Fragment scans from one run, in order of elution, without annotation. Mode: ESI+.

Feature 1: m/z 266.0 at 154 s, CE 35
	249.2 -- 100

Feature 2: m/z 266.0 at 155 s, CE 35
	249.1 -- 100

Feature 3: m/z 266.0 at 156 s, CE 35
	249.0 -- 100

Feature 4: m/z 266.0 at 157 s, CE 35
	249.0 -- 100

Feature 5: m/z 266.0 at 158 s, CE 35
	249.0 -- 100

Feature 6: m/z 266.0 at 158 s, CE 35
	249.1 -- 100

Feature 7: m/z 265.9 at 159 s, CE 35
	249.0 -- 100

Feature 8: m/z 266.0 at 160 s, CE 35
	249.1 -- 100

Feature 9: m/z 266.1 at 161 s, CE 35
	249.1 -- 100

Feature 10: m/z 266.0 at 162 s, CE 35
	249.1 -- 100

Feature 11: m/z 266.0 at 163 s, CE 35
	249.1 -- 100

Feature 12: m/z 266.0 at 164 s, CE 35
	249.1 -- 100

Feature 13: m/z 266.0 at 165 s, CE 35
	249.1 -- 100

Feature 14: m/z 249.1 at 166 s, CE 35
	230.9 -- 4
	175.1 -- 6
	174.1 -- 5
	173.0 -- 100
	117.0 -- 14
	115.1 -- 34
	101.0 -- 6

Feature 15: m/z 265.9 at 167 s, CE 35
	249.0 -- 100

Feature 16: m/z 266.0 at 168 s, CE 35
	249.0 -- 100

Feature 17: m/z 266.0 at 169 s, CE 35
	249.0 -- 100

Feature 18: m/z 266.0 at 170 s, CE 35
	249.1 -- 100

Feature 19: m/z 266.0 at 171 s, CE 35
	249.1 -- 100

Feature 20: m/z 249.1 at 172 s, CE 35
	231.0 -- 5
	175.1 -- 5
	174.2 -- 4
	173.0 -- 100
	117.1 -- 11
	114.9 -- 33
	101.0 -- 5

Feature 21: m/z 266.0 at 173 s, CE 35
	249.0 -- 100

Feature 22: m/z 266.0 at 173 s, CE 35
	249.1 -- 100

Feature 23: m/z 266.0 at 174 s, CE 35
	249.1 -- 100

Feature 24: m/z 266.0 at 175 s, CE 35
	249.1 -- 100

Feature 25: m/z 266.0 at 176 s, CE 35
	249.0 -- 100

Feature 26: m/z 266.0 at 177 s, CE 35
	249.1 -- 100

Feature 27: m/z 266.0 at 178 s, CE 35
	249.1 -- 100

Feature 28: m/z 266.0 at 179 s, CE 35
	249.1 -- 100

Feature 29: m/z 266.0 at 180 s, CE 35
	249.0 -- 100

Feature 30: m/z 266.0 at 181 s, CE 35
	249.0 -- 100

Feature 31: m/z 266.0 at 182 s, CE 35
	249.2 -- 100
	248.5 -- 7

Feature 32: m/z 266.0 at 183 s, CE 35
	249.1 -- 100

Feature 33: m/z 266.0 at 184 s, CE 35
	249.1 -- 100

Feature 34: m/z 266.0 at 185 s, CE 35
	249.1 -- 100

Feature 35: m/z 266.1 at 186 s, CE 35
	249.0 -- 100

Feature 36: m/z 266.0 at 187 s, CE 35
	249.0 -- 100

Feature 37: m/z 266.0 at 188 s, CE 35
	249.1 -- 100

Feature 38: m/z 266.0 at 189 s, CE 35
	249.0 -- 100

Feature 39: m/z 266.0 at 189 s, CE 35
	249.1 -- 100

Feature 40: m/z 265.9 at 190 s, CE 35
	249.0 -- 100

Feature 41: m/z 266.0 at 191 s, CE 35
	249.0 -- 100

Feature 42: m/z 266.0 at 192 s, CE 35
	249.0 -- 100

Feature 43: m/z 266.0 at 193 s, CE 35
	249.0 -- 100

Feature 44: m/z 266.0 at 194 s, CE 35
	249.0 -- 100

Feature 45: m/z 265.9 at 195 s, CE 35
	249.1 -- 100

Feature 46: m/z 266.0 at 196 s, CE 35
	249.0 -- 100

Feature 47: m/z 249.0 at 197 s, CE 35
	231.1 -- 5
	175.1 -- 6
	173.0 -- 100
	117.1 -- 12
	115.0 -- 33
	101.0 -- 5

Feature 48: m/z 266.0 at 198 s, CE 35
	249.1 -- 100

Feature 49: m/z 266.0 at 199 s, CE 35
	249.2 -- 100

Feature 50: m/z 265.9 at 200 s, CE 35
	249.1 -- 100

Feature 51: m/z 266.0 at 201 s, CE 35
	249.1 -- 100

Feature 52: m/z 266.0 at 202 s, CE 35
	249.1 -- 100

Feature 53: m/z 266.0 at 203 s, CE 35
	249.0 -- 100

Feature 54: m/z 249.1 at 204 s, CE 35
	231.0 -- 4
	175.0 -- 7
	174.1 -- 5
	173.0 -- 100
	117.0 -- 10
	115.0 -- 32
	101.0 -- 7

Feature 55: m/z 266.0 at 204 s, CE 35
	249.2 -- 100

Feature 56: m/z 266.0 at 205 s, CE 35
	249.0 -- 100

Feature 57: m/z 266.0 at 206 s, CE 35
	249.1 -- 100

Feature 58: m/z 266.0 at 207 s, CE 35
	249.0 -- 100

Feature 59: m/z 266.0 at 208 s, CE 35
	249.1 -- 100

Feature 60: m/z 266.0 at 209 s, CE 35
	249.1 -- 100

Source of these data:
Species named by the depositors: Lotus japonicus
Mass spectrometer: LTQ-FT (Thermo Fisher Scientific)
Sample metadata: ecotype: B-129; tissue: flower; organism: Lotus japonicus
Dataset: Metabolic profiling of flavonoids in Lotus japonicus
